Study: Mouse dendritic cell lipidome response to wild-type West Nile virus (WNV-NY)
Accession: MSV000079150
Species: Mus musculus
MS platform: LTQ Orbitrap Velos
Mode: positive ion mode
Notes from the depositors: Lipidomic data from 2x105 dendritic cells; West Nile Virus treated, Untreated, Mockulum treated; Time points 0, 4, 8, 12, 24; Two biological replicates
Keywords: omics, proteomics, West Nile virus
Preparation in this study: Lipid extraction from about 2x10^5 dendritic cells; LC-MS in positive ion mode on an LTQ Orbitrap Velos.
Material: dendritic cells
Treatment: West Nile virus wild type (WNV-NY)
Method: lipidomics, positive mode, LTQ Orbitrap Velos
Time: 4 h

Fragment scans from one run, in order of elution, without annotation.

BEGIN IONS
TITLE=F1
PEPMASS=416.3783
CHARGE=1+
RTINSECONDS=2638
254.969 27
283.284 48
353.125 34
357.192 49
361.158 84
371.268 999
372.002 40
388.471 33
398.369 92
399.323 212
END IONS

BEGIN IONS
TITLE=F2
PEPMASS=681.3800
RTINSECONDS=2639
397.273 725
425.321 201
444.281 224
453.434 194
553.273 193
620.443 231
622.359 999
645.210 240
663.602 601
664.726 252
END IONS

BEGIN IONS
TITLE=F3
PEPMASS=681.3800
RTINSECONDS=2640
397.321 595
425.459 252
476.350 265
596.383 290
609.633 388
621.425 309
622.315 999
646.404 315
663.538 545
673.135 521
END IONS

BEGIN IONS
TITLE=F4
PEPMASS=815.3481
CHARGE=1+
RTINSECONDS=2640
116.969 293
184.075 84
189.895 49
195.038 999
298.982 48
309.928 47
337.803 49
661.870 49
691.455 51
709.262 51
END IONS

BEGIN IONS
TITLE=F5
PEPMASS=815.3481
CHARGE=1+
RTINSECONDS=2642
194.917 999
524.202 71
558.867 50
559.556 94
709.558 50
783.964 61
796.698 103
797.480 200
798.139 47
798.784 72
END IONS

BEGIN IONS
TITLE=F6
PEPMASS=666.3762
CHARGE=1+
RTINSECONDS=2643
215.145 30
223.054 33
271.208 68
279.117 89
335.180 105
433.158 43
453.127 58
509.190 408
565.253 175
621.316 999
END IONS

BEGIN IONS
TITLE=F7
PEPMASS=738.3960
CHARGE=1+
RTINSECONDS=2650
316.298 109
409.363 139
453.031 194
454.102 107
520.526 104
548.313 999
560.463 107
611.653 111
657.681 122
698.533 108
END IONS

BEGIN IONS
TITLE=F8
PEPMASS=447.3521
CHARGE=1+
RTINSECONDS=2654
85.121 239
141.187 985
288.349 185
289.193 999
307.172 491
335.263 222
429.319 522
430.469 218
431.172 823
438.396 201
END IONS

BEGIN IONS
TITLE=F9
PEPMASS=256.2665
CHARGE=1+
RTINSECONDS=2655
116.078 131
142.177 295
156.142 165
158.954 119
212.243 113
224.222 251
228.277 416
229.181 159
238.163 778
239.184 999
END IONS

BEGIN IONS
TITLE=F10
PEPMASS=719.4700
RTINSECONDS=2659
191.153 67
413.383 36
534.339 29
590.296 32
645.473 87
646.420 279
678.476 31
700.937 32
701.750 254
702.524 999
END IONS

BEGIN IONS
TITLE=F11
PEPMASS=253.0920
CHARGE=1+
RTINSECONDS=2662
157.090 175
175.061 402
176.970 257
193.055 578
194.994 771
197.179 135
210.984 846
217.224 189
221.277 113
235.204 999
END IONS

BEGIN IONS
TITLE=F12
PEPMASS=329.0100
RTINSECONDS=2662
98.985 999
174.994 239
176.991 112
195.038 216
253.000 42
268.266 76
268.953 36
311.001 20
END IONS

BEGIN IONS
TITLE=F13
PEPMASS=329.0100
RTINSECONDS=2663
175.015 84
176.988 44
195.013 31
250.905 457
251.919 49
252.923 999
253.744 25
255.137 33
268.301 107
311.049 91
END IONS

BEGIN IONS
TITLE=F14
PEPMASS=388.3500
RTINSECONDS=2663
100.964 318
122.101 328
133.087 999
178.159 309
178.175 347
185.817 355
324.207 316
335.812 345
345.181 778
349.332 374
END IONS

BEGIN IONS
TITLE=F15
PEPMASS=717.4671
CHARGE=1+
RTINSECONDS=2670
191.073 79
410.261 26
532.261 69
588.304 38
644.387 306
699.694 125
700.489 999
END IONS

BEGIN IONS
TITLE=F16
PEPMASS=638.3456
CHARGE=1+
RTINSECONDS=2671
113.997 21
116.029 22
311.298 86
337.027 51
393.091 110
394.096 58
525.186 98
526.188 253
581.251 134
582.252 999
END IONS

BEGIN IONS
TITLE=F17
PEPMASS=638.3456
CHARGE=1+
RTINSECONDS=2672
311.349 28
526.289 21
581.257 171
582.270 999
583.216 41
603.488 22
620.775 55
621.404 331
629.407 24
END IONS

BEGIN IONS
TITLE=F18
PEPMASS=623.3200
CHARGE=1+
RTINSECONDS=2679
335.228 125
337.151 110
417.190 333
434.222 108
435.281 99
510.157 263
511.252 523
566.273 405
567.270 999
605.460 105
END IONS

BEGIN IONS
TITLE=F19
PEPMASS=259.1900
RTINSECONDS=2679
114.915 368
120.083 169
156.962 940
158.187 169
165.949 218
216.215 174
217.020 999
220.843 169
228.192 165
250.172 179
END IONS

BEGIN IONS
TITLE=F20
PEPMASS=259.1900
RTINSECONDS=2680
111.038 99
129.053 935
146.922 999
165.097 127
185.090 96
189.220 119
199.114 146
216.086 97
217.106 443
241.096 975
END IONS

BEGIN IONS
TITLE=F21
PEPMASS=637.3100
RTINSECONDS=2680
393.090 55
525.185 216
581.248 999
637.311 367
END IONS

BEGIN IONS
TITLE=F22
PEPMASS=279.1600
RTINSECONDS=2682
109.102 194
125.951 153
135.920 174
145.140 125
149.025 311
149.114 134
151.816 159
223.054 999
END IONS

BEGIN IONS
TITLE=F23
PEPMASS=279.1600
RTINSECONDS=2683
148.966 508
177.179 87
179.178 90
193.132 68
205.082 999
223.111 228
243.186 250
251.103 118
261.217 519
262.253 119
END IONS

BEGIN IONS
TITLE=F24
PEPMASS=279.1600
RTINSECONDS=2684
141.079 99
148.992 432
161.183 91
164.999 65
167.039 166
205.065 999
223.137 167
233.142 97
261.189 726
261.966 87
END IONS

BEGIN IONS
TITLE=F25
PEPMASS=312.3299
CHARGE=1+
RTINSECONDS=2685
123.144 50
200.212 136
239.275 341
240.288 999
252.178 69
256.262 54
257.269 114
258.247 271
294.308 129
295.146 182
END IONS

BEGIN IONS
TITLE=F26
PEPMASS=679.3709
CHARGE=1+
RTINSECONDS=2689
383.911 308
415.458 379
579.124 415
633.539 298
644.498 574
649.119 319
661.197 617
662.420 999
664.220 257
672.104 245
END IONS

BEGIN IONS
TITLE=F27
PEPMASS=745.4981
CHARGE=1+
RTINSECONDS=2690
191.139 599
325.246 54
410.241 375
508.339 77
530.983 53
532.265 361
587.900 115
588.519 290
644.327 999
700.459 916
END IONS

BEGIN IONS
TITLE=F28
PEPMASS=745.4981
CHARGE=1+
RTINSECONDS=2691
191.044 412
325.201 45
410.114 255
452.270 36
508.361 74
532.263 278
588.236 201
644.313 999
700.342 711
727.631 55
END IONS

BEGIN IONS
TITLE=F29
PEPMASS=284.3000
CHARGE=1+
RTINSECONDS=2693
111.123 54
127.127 64
163.182 59
172.215 59
187.086 60
247.286 70
249.260 430
256.230 293
266.251 329
267.254 999
END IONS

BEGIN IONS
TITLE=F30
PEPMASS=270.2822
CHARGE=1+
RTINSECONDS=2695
158.119 999
159.201 52
201.257 23
210.171 26
212.047 21
224.147 22
228.281 22
234.156 85
252.204 170
253.201 131
END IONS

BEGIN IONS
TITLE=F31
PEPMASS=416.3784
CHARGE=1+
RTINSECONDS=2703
111.044 920
129.056 896
132.104 999
138.094 573
161.163 550
166.019 536
250.827 624
265.244 590
381.027 691
END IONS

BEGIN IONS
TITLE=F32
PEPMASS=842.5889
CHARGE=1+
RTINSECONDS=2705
558.344 484
560.543 442
573.580 541
585.607 402
586.420 781
782.974 480
784.835 408
798.468 460
823.743 508
825.354 999
END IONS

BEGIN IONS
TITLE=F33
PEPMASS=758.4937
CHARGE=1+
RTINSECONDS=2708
184.100 176
281.004 494
429.176 399
482.493 177
503.115 999
504.374 240
714.553 146
736.947 164
741.338 427
749.208 112
END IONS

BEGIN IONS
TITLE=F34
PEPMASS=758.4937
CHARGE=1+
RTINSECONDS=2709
281.045 952
340.990 274
355.090 343
429.137 613
503.096 999
504.306 284
699.356 256
726.006 284
740.348 371
741.272 617
END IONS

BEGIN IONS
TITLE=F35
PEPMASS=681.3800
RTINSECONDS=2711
572.944 285
608.716 429
621.574 365
622.455 700
623.570 619
628.437 653
651.196 324
663.232 551
664.350 931
673.123 999
END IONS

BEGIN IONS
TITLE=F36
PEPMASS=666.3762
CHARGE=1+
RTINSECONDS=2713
215.145 24
223.054 26
271.208 66
279.117 86
335.180 99
433.158 52
453.127 67
509.190 400
565.253 170
621.316 999
END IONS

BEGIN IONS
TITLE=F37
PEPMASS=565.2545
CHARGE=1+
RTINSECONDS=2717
241.217 34
271.224 83
279.185 57
281.301 37
309.320 38
335.256 123
453.148 54
509.219 999
547.117 63
548.184 77
END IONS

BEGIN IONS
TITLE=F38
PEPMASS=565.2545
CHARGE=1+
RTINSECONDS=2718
241.161 73
271.190 135
279.033 83
281.307 46
299.261 33
335.252 263
453.122 54
509.223 999
547.258 109
548.350 85
END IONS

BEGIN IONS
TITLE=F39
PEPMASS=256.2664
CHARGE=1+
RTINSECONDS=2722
172.021 269
173.166 152
196.019 348
197.167 234
198.210 213
199.098 174
212.212 184
220.139 138
238.245 999
239.264 332
END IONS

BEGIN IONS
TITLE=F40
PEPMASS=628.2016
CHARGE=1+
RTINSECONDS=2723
299.204 211
355.269 290
371.349 411
445.199 209
453.395 253
561.879 238
591.414 209
593.219 391
610.533 999
611.442 829
END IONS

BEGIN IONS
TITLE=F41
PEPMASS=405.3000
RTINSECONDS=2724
108.916 434
149.026 999
215.013 407
233.909 464
238.969 482
248.275 491
317.299 433
END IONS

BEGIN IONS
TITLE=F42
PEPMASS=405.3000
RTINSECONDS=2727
99.075 201
212.227 173
233.287 228
259.262 178
261.205 567
275.213 435
279.241 464
289.254 213
345.184 258
387.343 999
END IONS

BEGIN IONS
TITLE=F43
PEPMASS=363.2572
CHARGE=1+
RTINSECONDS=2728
149.125 364
195.168 448
247.180 999
257.316 106
265.260 238
279.034 75
301.282 85
335.348 154
345.357 264
346.211 77
END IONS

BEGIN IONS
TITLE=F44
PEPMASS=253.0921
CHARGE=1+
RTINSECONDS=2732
81.029 96
175.028 262
176.952 183
193.035 464
195.103 717
197.081 327
207.221 160
210.959 445
221.220 311
235.153 999
END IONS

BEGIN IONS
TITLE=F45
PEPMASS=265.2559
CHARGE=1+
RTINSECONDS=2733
95.123 72
109.124 80
121.100 59
123.007 74
137.112 84
149.117 124
151.136 98
165.113 69
167.072 60
247.170 999
END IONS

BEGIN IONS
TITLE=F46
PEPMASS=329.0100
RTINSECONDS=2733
98.985 999
174.994 274
176.991 127
195.038 142
253.001 31
268.266 124
END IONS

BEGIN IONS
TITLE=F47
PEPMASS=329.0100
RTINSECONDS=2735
174.996 79
177.042 52
187.173 33
251.047 398
252.945 999
268.291 148
297.131 36
310.385 31
311.235 145
320.668 35
END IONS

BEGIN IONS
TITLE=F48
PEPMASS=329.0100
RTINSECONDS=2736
175.003 118
176.890 41
250.956 421
252.918 999
268.292 143
269.141 42
287.233 22
297.219 28
301.220 21
311.030 114
END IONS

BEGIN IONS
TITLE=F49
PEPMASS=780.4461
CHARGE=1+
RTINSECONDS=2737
509.471 904
523.594 487
535.370 538
650.590 344
675.112 489
696.194 531
721.249 459
749.194 759
762.488 999
763.359 916
END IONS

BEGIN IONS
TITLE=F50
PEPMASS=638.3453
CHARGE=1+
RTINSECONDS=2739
311.298 67
337.026 49
393.090 70
394.093 69
470.125 24
505.442 25
525.187 82
526.188 268
581.247 135
582.251 999
END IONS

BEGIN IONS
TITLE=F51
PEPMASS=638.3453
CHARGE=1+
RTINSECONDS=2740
525.265 24
526.237 31
580.597 21
581.326 154
582.295 999
583.284 47
621.276 443
622.081 28
629.274 35
END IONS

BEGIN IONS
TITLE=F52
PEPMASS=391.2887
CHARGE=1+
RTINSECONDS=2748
71.069 133
113.062 287
148.932 999
166.970 200
232.956 87
247.081 25
260.980 199
278.233 24
279.131 963
289.179 38
END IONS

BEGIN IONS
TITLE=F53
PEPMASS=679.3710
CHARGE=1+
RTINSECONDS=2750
301.322 224
325.195 248
339.161 261
465.147 273
490.265 296
629.951 234
643.355 263
661.192 659
661.819 999
662.515 854
END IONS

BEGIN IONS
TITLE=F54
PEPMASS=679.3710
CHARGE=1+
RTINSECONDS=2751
412.200 265
533.543 290
553.448 243
559.330 179
572.542 184
621.583 472
644.024 259
661.327 839
662.475 999
664.545 472
END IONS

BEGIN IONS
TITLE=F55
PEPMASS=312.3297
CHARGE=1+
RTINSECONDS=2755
97.112 464
183.097 468
239.246 349
255.193 364
257.199 481
267.116 338
268.257 364
276.210 322
294.238 976
295.296 999
END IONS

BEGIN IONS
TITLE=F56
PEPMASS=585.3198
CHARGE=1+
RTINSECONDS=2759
377.142 206
412.080 219
500.142 378
522.623 380
527.602 215
540.943 609
549.701 222
563.707 210
567.295 999
568.541 564
END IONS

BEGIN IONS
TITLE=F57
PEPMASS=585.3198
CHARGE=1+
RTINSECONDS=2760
340.162 531
385.263 354
499.874 338
514.050 372
522.407 344
540.687 999
548.917 372
567.206 737
567.924 728
568.594 457
END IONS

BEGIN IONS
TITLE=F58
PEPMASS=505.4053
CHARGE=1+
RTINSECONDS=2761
283.174 126
343.113 198
420.942 205
431.294 162
445.214 131
447.285 135
487.316 999
488.348 946
496.705 448
497.572 159
END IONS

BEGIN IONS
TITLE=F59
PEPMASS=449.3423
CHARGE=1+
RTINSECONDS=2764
197.086 115
205.023 102
271.266 95
290.334 125
291.198 146
337.224 137
393.006 298
405.205 166
421.338 148
431.373 999
END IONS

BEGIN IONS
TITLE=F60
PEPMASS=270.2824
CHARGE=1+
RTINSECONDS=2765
113.067 28
153.072 28
158.137 999
164.186 33
185.800 29
211.262 34
214.190 50
242.095 33
252.137 341
253.126 103
END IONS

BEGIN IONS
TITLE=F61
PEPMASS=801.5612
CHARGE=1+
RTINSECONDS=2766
203.103 37
219.099 999
560.393 39
643.206 30
728.719 45
743.496 40
781.778 48
783.624 156
784.574 374
END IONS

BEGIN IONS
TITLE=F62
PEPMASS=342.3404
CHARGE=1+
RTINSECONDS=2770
151.167 146
170.129 131
242.916 142
282.157 322
286.270 129
297.255 151
314.349 225
324.213 843
325.263 999
327.075 98
END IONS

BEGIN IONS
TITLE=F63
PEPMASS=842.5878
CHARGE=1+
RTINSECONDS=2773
573.585 385
585.565 883
587.449 618
700.818 501
757.279 405
783.000 351
807.231 356
820.054 620
824.265 424
825.226 999
END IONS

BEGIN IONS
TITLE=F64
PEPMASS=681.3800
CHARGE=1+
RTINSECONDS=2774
395.441 235
491.463 346
546.907 235
554.262 215
596.405 413
603.547 327
621.363 537
622.524 999
663.408 388
673.568 254
END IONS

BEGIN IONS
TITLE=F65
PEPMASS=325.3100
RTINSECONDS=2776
95.087 199
97.102 147
123.118 122
142.892 81
176.823 70
302.959 77
307.302 233
325.311 999
END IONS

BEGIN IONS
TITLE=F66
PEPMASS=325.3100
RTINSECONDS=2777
205.209 77
213.193 103
227.205 89
241.306 96
267.097 167
269.183 135
289.191 198
293.251 134
307.305 999
308.367 110
END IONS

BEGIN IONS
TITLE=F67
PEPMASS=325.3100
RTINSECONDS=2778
177.125 72
183.162 122
227.282 149
253.278 79
265.225 132
267.194 97
269.226 198
289.307 222
293.286 193
307.268 999
END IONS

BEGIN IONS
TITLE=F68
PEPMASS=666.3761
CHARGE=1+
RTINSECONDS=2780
215.145 26
223.054 37
271.208 71
279.117 82
335.180 109
433.158 47
453.127 62
509.190 387
565.253 156
621.316 999
END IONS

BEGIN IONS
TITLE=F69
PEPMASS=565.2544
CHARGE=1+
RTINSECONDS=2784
215.168 34
241.267 36
271.270 132
279.249 31
335.255 149
453.200 24
509.209 999
509.833 55
547.291 51
548.375 52
END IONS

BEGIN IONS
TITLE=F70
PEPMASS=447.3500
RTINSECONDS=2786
141.101 669
279.133 147
287.307 102
289.216 999
307.185 442
335.256 193
387.257 106
429.366 250
431.010 587
439.286 112
END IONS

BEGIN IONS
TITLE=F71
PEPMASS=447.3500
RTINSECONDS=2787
85.098 254
99.037 139
141.055 604
167.059 76
289.112 999
307.275 272
335.158 179
429.396 220
430.485 117
431.172 279
END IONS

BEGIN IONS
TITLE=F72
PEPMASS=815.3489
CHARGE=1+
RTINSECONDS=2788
195.049 999
530.480 154
537.529 185
559.549 286
571.346 150
730.167 151
736.318 292
778.001 185
797.331 800
798.443 268
END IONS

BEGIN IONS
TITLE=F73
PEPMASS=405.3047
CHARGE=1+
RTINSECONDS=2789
116.014 131
148.106 152
149.025 999
163.103 140
224.936 150
307.684 130
358.135 123
400.232 156
END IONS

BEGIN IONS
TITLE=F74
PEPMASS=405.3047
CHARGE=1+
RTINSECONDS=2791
99.129 456
127.127 732
141.118 980
149.128 471
247.186 999
261.189 806
275.226 993
289.178 424
293.283 467
387.391 880
END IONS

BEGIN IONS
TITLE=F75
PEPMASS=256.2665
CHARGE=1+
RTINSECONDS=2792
156.199 105
158.130 81
179.974 97
183.210 78
197.253 125
202.139 76
220.224 219
224.165 307
238.231 999
239.154 378
END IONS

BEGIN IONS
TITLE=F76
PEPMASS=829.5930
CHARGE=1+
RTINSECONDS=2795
219.087 999
439.485 127
572.478 146
573.553 686
679.717 124
744.918 195
797.771 163
811.100 231
812.037 189
812.692 264
END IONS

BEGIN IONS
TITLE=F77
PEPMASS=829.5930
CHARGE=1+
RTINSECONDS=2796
219.208 587
551.817 229
559.372 371
572.545 365
573.580 824
574.400 341
767.693 202
811.300 999
812.235 856
820.334 291
END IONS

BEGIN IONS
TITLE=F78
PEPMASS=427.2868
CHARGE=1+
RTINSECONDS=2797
241.060 162
269.280 197
295.255 160
301.069 169
315.112 203
329.199 166
391.236 208
397.221 393
409.383 999
410.271 679
END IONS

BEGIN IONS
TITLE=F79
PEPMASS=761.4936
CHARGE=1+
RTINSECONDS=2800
184.049 82
203.173 106
219.198 999
505.233 140
677.321 68
688.556 140
701.589 97
743.092 82
743.984 107
744.598 242
END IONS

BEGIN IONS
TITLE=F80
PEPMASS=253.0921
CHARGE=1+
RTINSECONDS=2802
59.055 168
174.949 275
176.838 355
193.009 503
194.984 243
195.930 124
211.082 548
217.194 283
221.193 348
235.149 999
END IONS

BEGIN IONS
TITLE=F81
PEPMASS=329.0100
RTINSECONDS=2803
98.985 999
174.994 279
176.991 119
195.038 114
251.004 20
252.998 32
268.266 166
END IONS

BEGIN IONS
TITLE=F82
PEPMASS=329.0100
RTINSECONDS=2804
174.991 152
176.995 37
250.924 486
252.927 999
268.222 179
285.170 28
297.223 35
306.692 30
310.664 41
311.319 96
END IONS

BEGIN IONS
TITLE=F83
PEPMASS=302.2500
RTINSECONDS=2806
101.076 121
172.077 144
190.035 181
220.906 186
240.290 236
241.252 999
251.237 142
284.196 915
285.209 936
286.135 213
END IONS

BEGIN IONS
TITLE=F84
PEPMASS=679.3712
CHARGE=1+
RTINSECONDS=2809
423.028 277
491.520 281
616.607 179
619.461 196
621.398 330
636.378 201
661.219 884
662.521 999
669.084 247
670.871 167
END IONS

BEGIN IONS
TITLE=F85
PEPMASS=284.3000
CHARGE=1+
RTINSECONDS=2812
158.201 535
178.215 75
223.042 94
227.986 118
239.146 102
249.231 559
256.323 377
266.204 386
267.248 999
284.301 748
END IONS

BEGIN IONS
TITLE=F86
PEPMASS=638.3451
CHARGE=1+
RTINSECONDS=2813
159.152 25
337.031 34
393.090 85
394.095 79
472.462 23
518.091 25
525.190 55
526.189 254
581.249 152
582.251 999
END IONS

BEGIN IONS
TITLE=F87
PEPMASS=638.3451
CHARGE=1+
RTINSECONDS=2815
526.241 50
581.270 182
582.302 999
583.203 58
620.311 48
621.355 463
622.147 24
END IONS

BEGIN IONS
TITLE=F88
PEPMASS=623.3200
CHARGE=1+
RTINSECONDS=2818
117.011 25
147.117 16
244.999 14
272.213 14
378.092 14
433.158 44
434.161 127
435.164 83
511.195 25
623.323 999
END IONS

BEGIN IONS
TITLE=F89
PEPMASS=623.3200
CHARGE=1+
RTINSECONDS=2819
272.243 86
335.199 105
336.195 96
337.175 85
417.138 281
434.259 148
510.258 198
511.264 356
566.331 305
567.280 999
END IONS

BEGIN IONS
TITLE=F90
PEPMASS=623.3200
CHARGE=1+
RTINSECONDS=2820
272.209 73
336.257 91
337.242 61
361.120 62
417.123 329
434.134 135
510.224 152
511.235 337
566.383 277
567.297 999
END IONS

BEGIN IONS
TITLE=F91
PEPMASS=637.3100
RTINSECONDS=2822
393.091 55
525.185 171
581.249 999
637.312 376
END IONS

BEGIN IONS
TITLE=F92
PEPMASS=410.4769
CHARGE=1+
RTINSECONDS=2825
217.107 106
249.269 68
288.140 89
298.222 88
338.260 94
350.350 223
365.255 99
369.114 95
392.358 999
393.313 389
END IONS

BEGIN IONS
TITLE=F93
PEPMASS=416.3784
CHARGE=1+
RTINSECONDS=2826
259.102 26
279.178 32
331.242 62
353.287 52
361.154 167
371.270 999
387.204 38
398.457 81
399.283 139
407.355 43
END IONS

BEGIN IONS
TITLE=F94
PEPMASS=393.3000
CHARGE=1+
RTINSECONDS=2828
140.976 184
155.029 426
205.188 178
239.086 184
280.198 202
281.136 849
333.138 295
335.136 179
375.252 999
376.218 188
END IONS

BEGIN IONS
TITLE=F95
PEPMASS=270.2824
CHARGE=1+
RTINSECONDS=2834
71.088 30
144.120 50
158.109 999
158.947 61
178.176 33
180.079 27
214.139 28
238.262 43
252.176 206
253.210 61
END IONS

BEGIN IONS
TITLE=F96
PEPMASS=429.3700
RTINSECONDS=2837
98.985 999
139.147 39
149.046 204
167.057 51
208.955 221
215.192 35
317.086 113
341.021 239
359.032 687
360.031 77
END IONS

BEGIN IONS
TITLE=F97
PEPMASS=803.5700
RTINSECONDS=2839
203.176 63
219.158 999
220.117 807
221.149 244
561.384 70
574.613 48
730.576 155
768.638 48
785.891 231
786.600 361
END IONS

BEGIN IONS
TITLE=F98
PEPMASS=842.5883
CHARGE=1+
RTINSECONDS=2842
559.389 724
574.033 629
585.643 387
587.626 460
599.530 999
614.555 345
785.407 471
797.994 447
806.354 345
824.216 569
END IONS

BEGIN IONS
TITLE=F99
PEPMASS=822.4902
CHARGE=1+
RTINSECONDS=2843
523.495 372
549.503 545
551.553 999
563.572 141
577.625 163
586.437 232
587.346 157
604.307 557
766.445 161
804.564 210
END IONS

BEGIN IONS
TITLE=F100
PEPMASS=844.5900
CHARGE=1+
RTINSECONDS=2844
309.257 225
500.270 271
559.498 249
573.478 236
588.701 332
659.619 315
759.497 302
813.275 461
826.472 999
827.623 449
END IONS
